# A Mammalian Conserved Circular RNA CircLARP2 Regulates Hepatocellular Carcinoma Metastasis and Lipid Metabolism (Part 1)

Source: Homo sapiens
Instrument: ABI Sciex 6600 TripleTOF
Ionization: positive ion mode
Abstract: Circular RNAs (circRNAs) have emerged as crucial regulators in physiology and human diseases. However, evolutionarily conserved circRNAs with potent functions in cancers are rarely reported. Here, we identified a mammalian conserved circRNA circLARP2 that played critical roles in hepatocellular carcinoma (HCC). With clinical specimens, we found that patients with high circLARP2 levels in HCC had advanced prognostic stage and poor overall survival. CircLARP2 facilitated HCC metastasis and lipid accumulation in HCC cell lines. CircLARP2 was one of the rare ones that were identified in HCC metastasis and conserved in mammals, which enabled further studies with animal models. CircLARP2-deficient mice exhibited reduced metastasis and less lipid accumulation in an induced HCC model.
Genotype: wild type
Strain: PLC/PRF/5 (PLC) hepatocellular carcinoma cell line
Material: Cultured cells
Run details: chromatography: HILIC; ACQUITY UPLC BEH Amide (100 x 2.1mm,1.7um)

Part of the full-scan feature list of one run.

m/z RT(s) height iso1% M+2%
189.158 488 1.1e4 - -
502.000 488 1.0e4 - -
406.142 488 9.6e3 - -
378.111 488 9.4e3 - -
260.198 488 8.0e3 - -
506.954 488 7.0e3 - -
400.144 488 5.1e3 - -
968.490 488 4.6e3 132 -
887.121 488 4.3e3 30 -
241.893 488 3.5e3 - -
869.370 488 3.1e3 - -
474.053 488 2.7e3 - -
663.685 488 2.6e3 - -
409.109 488 2.6e3 - -
1027.446 488 2.5e3 - -
463.165 488 2.4e3 - -
334.209 488 2.3e3 - -
170.092 489 5.9e3 - -
351.239 489 4.0e3 - -
631.074 489 2.9e3 - -
85.909 489 2.9e3 - -
852.181 489 2.8e3 - -
241.151 489 2.6e3 - -
371.075 489 2.4e3 - -
744.077 489 1.8e4 33 9
185.129 489 1.8e4 26 -
372.544 489 7.0e3 34 -
243.077 489 6.4e3 - -
869.063 489 5.5e3 - -
622.027 489 4.8e3 - -
343.235 489 3.5e3 - -
604.021 490 3.5e3 - -
556.133 491 9.9e3 - -
170.090 491 7.6e3 - -
635.133 491 4.3e3 - -
308.083 491 5.9e3 - -
185.628 491 5.5e3 20 -
379.137 491 3.8e3 - -
304.030 491 3.1e3 - -
401.141 491 2.6e3 - -
354.127 491 2.4e3 - -
232.168 492 9.8e3 - -
483.985 492 5.2e3 - -
187.081 492 2.5e3 - -
234.086 492 9.6e3 - -
243.074 492 8.1e3 - -
207.058 492 4.4e3 - -
71.071 492 4.3e3 - -
531.132 492 2.8e3 - -
1073.185 492 2.7e3 - -
166.062 493 2.0e4 - -
184.510 493 4.3e3 - -
588.072 493 3.0e3 - -
889.129 494 1.7e4 - -
889.451 494 1.6e4 - -
485.303 494 8.0e3 - -
889.787 494 7.6e3 - -
339.103 494 3.2e3 - -
582.211 495 3.3e3 - -
353.121 496 1.4e4 - -
80.973 496 9.3e3 - -
359.185 496 3.7e3 - -
664.127 496 3.0e3 - -
184.931 496 2.6e3 - -
223.077 496 1.5e4 - -
260.196 496 4.2e3 - -
742.190 496 3.6e3 - -
87.099 496 3.4e3 - -
592.162 496 2.8e3 - -
366.004 497 1.3e4 - -
405.011 497 1.1e4 - -
105.111 497 6.8e3 - -
417.865 497 5.5e3 - -
198.089 497 3.4e3 - -
573.197 497 2.8e3 - -
508.005 497 2.4e3 - -
440.280 497 2.3e3 - -
1037.501 497 3.4e3 - -
978.348 497 2.5e3 - -
734.264 497 2.4e3 - -
187.080 498 6.6e3 - -
184.507 498 4.6e3 - -
592.315 498 2.9e3 - -
258.108 498 2.5e3 - -
572.191 499 1.2e4 - -
466.299 499 8.0e3 25 -
948.956 499 4.3e3 - -
184.807 499 2.9e3 - -
648.172 499 2.3e3 - -
948.213 499 1.8e4 131 -
947.977 499 9.3e3 - -
733.266 499 7.5e3 - -
330.173 499 3.9e3 - -
465.113 499 2.3e3 - -
222.030 500 1.0e4 - -
282.040 500 2.4e3 - -
583.207 500 2.2e3 - -
365.999 500 1.5e4 - -
223.072 500 1.4e4 - -
390.128 500 4.9e3 - -
207.060 500 4.4e3 - -
405.088 500 2.8e3 - -
1054.339 500 2.8e3 - -
189.161 501 1.3e4 - -
348.071 501 6.3e3 - -
487.093 501 4.8e3 - -
71.073 501 2.7e3 - -
1032.356 501 2.6e3 - -
279.153 501 2.6e3 - -
147.112 502 1.3e4 - -
370.075 502 2.8e3 - -
250.090 502 2.7e3 - -
337.894 502 2.2e3 - -
184.708 502 8.3e3 - -
304.028 502 6.1e3 - -
370.144 502 5.9e3 - -
188.177 502 5.0e3 - -
206.151 503 7.0e3 - -
370.151 503 4.8e3 - -
988.317 503 4.2e3 - -
228.078 503 3.8e3 - -
988.115 503 9.5e3 - -
320.000 503 2.2e3 - -
551.204 503 1.1e4 - -
582.210 503 5.9e3 - -
988.513 503 5.2e3 - -
243.070 503 4.9e3 - -
326.012 503 3.6e3 - -
405.096 503 3.3e3 - -
242.126 503 2.5e3 - -
223.074 504 1.4e4 - -
288.175 504 5.9e3 - -
364.203 504 5.6e3 - -
484.274 504 5.2e3 - -
582.203 504 4.1e3 - -
993.498 504 3.7e3 - -
243.074 504 3.5e3 - -
206.654 504 3.0e3 - -
993.703 504 4.2e3 - -
993.302 504 2.2e3 - -
146.981 505 7.2e3 - -
390.119 505 4.5e3 - -
184.735 505 2.9e3 - -
190.163 505 2.9e3 - -
126.003 505 2.8e3 - -
222.028 505 8.6e3 - -
793.929 505 6.5e3 - -
207.056 505 4.1e3 - -
355.152 505 3.2e3 - -
319.993 505 2.8e3 - -
170.091 506 6.7e3 - -
487.086 506 3.2e3 - -
176.120 506 2.3e3 - -
184.659 506 2.4e3 - -
189.158 507 1.4e4 - -
572.179 507 7.4e3 29 -
337.899 507 2.4e3 - -
130.085 507 1.9e4 - -
263.048 507 5.8e3 - -
258.110 507 3.2e3 - -
592.155 507 3.0e3 - -
1194.399 507 2.2e3 - -
793.430 507 6.8e3 - -
572.190 507 5.5e3 39 -
401.144 507 3.6e3 - -
529.285 507 2.2e3 65 -
147.112 508 1.1e4 - -
793.437 509 5.8e3 - -
427.746 509 3.7e3 - -
260.195 509 3.6e3 - -
509.074 509 2.8e3 - -
429.102 509 2.7e3 - -
264.046 509 3.0e3 - -
170.057 510 4.6e3 - -
260.192 511 2.8e3 - -
242.642 511 2.7e3 - -
188.176 512 1.3e4 - -
348.072 512 4.2e3 - -
664.115 512 3.0e3 - -
129.100 512 2.3e3 - -
366.134 512 2.2e3 - -
203.151 512 1.4e4 - -
687.251 512 4.3e3 - -
205.154 512 1.5e4 - -
250.090 512 1.0e4 - -
401.146 512 8.1e3 - -
263.053 512 8.1e3 - -
298.094 512 4.7e3 - -
774.141 513 4.9e3 - -
176.123 513 3.0e3 - -
222.030 514 6.3e3 - -
348.067 514 4.5e3 - -
572.188 514 4.0e3 - -
84.080 514 8.3e3 - -
429.106 514 2.9e3 - -
206.149 514 2.7e3 - -
204.087 514 2.3e3 - -
249.055 514 2.3e3 - -
189.159 514 1.2e4 - -
188.174 514 1.1e4 - -
